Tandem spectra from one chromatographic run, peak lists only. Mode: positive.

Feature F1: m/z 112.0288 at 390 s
m_z = [112.0275, 99.9581, 99.9012, 99.0224, 97.0125, 93.0195, 90.0138, 89.9969, 84.0182, 75.0059]
height = [811, 72, 198, 159, 111, 999, 150, 159, 125, 140]

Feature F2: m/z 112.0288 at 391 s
m_z = [112.0296, 99.0209, 97.0277, 94.0143, 93.0211, 81.0099]
height = [999, 124, 93, 121, 389, 103]

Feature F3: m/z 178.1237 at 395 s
m_z = [178.1261, 167.0242, 158.9962, 155.0300, 154.9349, 149.0129, 138.0256, 134.0122, 131.0006, 116.0019, 112.0251, 108.9403, 84.9609]
height = [999, 150, 51, 136, 61, 177, 102, 61, 136, 92, 85, 143, 82]

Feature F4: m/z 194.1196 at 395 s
m_z = [194.1202, 184.9863, 171.1729, 171.0071, 170.9717, 166.1319, 165.8363, 164.9818, 163.9972, 151.0922, 135.1157, 135.0442, 122.0699, 112.9936]
height = [999, 100, 155, 113, 138, 150, 113, 134, 54, 79, 71, 313, 109, 105]

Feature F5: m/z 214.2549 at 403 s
m_z = [214.2565, 201.1154, 197.1541, 194.0266, 193.0307, 190.9729, 189.9791, 174.0641, 149.9413, 143.9979, 128.1713]
height = [999, 51, 99, 89, 86, 61, 77, 70, 105, 175, 99]

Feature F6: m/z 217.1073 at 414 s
m_z = [217.1068, 212.1275, 207.1340, 206.1273, 202.1042, 201.0306, 195.0175, 194.9957, 183.0924, 177.0088, 170.0465, 169.0013, 152.9794, 151.9397, 149.0149, 131.0025, 125.0929, 119.0038]
height = [999, 150, 96, 121, 142, 79, 393, 100, 96, 209, 117, 134, 96, 79, 100, 100, 109, 105]

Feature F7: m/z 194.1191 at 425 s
m_z = [194.1201, 170.9825, 164.9850, 135.0454, 134.1103, 119.0016, 116.9648, 89.0626]
height = [999, 100, 238, 461, 138, 105, 95, 171]

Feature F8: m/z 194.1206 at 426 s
m_z = [194.1195, 192.0853, 184.7778, 183.1212, 176.9978, 171.0118, 155.9740, 153.0720, 149.0148, 145.0507, 135.0727, 135.0461, 131.0012, 128.9900, 125.9591, 93.0173]
height = [999, 73, 34, 69, 28, 36, 32, 48, 180, 52, 40, 323, 97, 40, 26, 63]

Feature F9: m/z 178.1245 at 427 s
m_z = [178.1261, 149.0133, 131.0048, 121.0530, 119.0507, 119.0027, 117.0577, 112.9902, 97.9917, 85.0334]
height = [999, 351, 84, 88, 285, 66, 88, 62, 88, 88]

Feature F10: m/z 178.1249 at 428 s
m_z = [178.1257, 167.0251, 150.0173, 149.0160, 131.0020, 119.0487, 86.9759]
height = [999, 71, 54, 213, 154, 232, 66]

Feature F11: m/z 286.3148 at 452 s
m_z = [286.3137, 284.3040, 283.6947, 264.0381, 263.0154, 257.2508, 242.9248, 240.9168, 221.8887, 213.1094, 194.9838, 182.9478, 142.9542, 139.0019, 113.0593, 80.9466]
height = [999, 50, 108, 70, 124, 104, 46, 112, 83, 70, 79, 116, 112, 112, 91, 70]

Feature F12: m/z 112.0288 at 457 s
m_z = [112.0290, 109.1307, 108.9333, 108.0259, 99.0109, 98.0700, 97.0082, 93.0205]
height = [999, 40, 51, 145, 88, 44, 111, 240]

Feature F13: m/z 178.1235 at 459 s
m_z = [178.1264, 167.0266, 163.0098, 160.0875, 150.0144, 149.0125, 131.0011]
height = [999, 161, 115, 127, 85, 211, 135]

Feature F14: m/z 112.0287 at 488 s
m_z = [112.0293, 109.0231, 107.0231, 100.0294, 99.0207, 97.0093, 88.9518, 88.0154, 84.0830, 84.0586, 83.9634]
height = [999, 88, 176, 91, 387, 63, 77, 96, 33, 47, 85]

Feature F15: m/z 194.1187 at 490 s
m_z = [194.1224, 177.1365, 176.0225, 170.9927, 152.9889, 152.0969, 149.1084, 149.0138, 147.0269, 145.0544, 140.9952, 135.0414, 133.0836, 131.0292, 126.0319, 120.0834, 93.0715, 81.0331]
height = [999, 92, 77, 74, 55, 52, 49, 98, 67, 64, 162, 334, 116, 77, 83, 77, 64, 74]

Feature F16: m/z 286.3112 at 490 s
m_z = [286.3133, 284.8017, 284.2836, 265.1507, 263.0081, 262.0083, 258.2506, 165.0472, 135.1363, 132.9934, 117.0558]
height = [999, 60, 60, 128, 79, 68, 68, 128, 60, 64, 117]

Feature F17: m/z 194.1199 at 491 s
m_z = [194.1186, 177.0099, 176.0934, 170.9634, 170.0057, 167.9960, 167.0184, 167.0022, 164.9823, 152.9493, 149.0087, 140.9499, 135.0446, 130.9971, 121.0145, 120.0835, 116.9588, 116.0025]
height = [999, 62, 70, 89, 93, 194, 82, 74, 86, 97, 54, 97, 229, 97, 86, 105, 62, 47]

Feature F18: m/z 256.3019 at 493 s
m_z = [256.3010, 254.7595, 240.1541, 239.1485, 230.1261, 229.1449, 223.0531, 205.1589, 166.9817, 136.0523, 127.0597, 110.0867, 85.1001]
height = [999, 60, 85, 94, 72, 106, 187, 111, 72, 136, 89, 217, 272]

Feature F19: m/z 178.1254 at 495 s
m_z = [178.1264, 167.0250, 157.0146, 151.0033, 149.0079, 131.0023, 119.0490]
height = [999, 209, 120, 92, 233, 250, 92]

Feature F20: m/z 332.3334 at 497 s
m_z = [332.3374, 312.2662, 311.1944, 309.0830, 307.2129, 304.9474, 295.1461, 286.1676, 270.0123, 246.9870, 241.2734, 240.2700, 237.1167, 233.9868, 231.1550, 149.0202, 142.0560, 91.0539]
height = [999, 137, 119, 146, 105, 114, 155, 123, 132, 178, 201, 251, 114, 105, 105, 173, 160, 214]

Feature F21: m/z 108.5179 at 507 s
m_z = [98.0212, 96.0082, 95.0118, 87.0002, 77.9968]
height = [328, 999, 270, 106, 303]

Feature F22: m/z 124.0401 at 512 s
m_z = [124.0890, 124.0401, 124.0072, 123.0912, 123.0551]
height = [156, 999, 22, 82, 182]

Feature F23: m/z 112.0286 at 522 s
m_z = [112.0299, 109.0171, 107.0140, 106.0153, 99.0207, 98.0054, 97.0092, 93.0197, 89.0030, 88.0029, 79.0161]
height = [999, 182, 394, 448, 569, 279, 315, 442, 194, 188, 242]

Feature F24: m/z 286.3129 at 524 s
m_z = [286.3136, 275.2615, 266.2526, 263.0043, 262.8928, 245.0001, 244.1163, 221.1842, 205.0445, 192.8489, 168.9545, 130.9999, 114.9506, 90.9750]
height = [999, 83, 54, 83, 120, 111, 66, 78, 165, 74, 78, 111, 91, 182]

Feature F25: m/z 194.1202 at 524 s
m_z = [194.1232, 171.0227, 170.9668, 149.0115, 135.0464, 110.0717]
height = [999, 54, 136, 131, 534, 158]

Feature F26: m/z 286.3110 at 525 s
m_z = [286.3108, 270.0687, 268.8674, 267.0875, 263.0010, 259.1256, 257.2498, 243.9306, 223.1118, 222.0012, 212.0078, 175.0447, 162.0593, 155.0143, 150.9741, 138.0279, 88.0359]
height = [999, 108, 67, 85, 53, 96, 111, 47, 70, 53, 64, 67, 73, 76, 47, 61, 88]

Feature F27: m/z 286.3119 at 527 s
m_z = [286.3091, 268.3044, 267.1551, 266.2389, 263.0057, 259.1310, 257.2371, 247.0890, 189.0487, 184.9472, 181.0616, 178.0302, 175.0367, 139.1478, 134.0921, 130.0232, 129.9806, 102.1014]
height = [999, 122, 80, 88, 69, 80, 96, 77, 77, 61, 103, 80, 80, 84, 88, 130, 73, 111]

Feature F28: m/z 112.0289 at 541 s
m_z = [112.0296, 110.0203, 109.0222, 108.9381, 106.0158, 103.0221, 102.0268, 100.0132, 99.0217, 98.0058, 97.0105, 89.0087, 88.0063, 79.0184]
height = [999, 155, 149, 250, 661, 128, 250, 351, 587, 230, 371, 236, 533, 189]

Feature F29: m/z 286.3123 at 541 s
m_z = [286.3118, 284.3335, 284.2968, 270.2921, 269.1011, 268.1957, 243.1481, 224.0059, 220.9415, 218.0020, 206.1272, 195.9875, 178.1745, 170.9853, 167.0261, 161.0777, 148.9968, 115.0389]
height = [999, 242, 184, 95, 87, 58, 55, 55, 53, 108, 105, 113, 58, 55, 58, 55, 60, 60]

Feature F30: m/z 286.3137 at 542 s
m_z = [286.3114, 284.3375, 284.1577, 257.2518, 243.1344, 242.2504, 240.9213, 213.0408, 200.0310, 199.1672, 176.0116, 175.0285, 166.9875, 149.0099, 142.9445, 139.1107, 125.0984, 125.0414]
height = [999, 167, 62, 131, 85, 46, 72, 51, 57, 46, 57, 49, 51, 219, 46, 57, 49, 88]

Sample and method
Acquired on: maXis
Method: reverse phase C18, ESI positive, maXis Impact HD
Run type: blank
Title: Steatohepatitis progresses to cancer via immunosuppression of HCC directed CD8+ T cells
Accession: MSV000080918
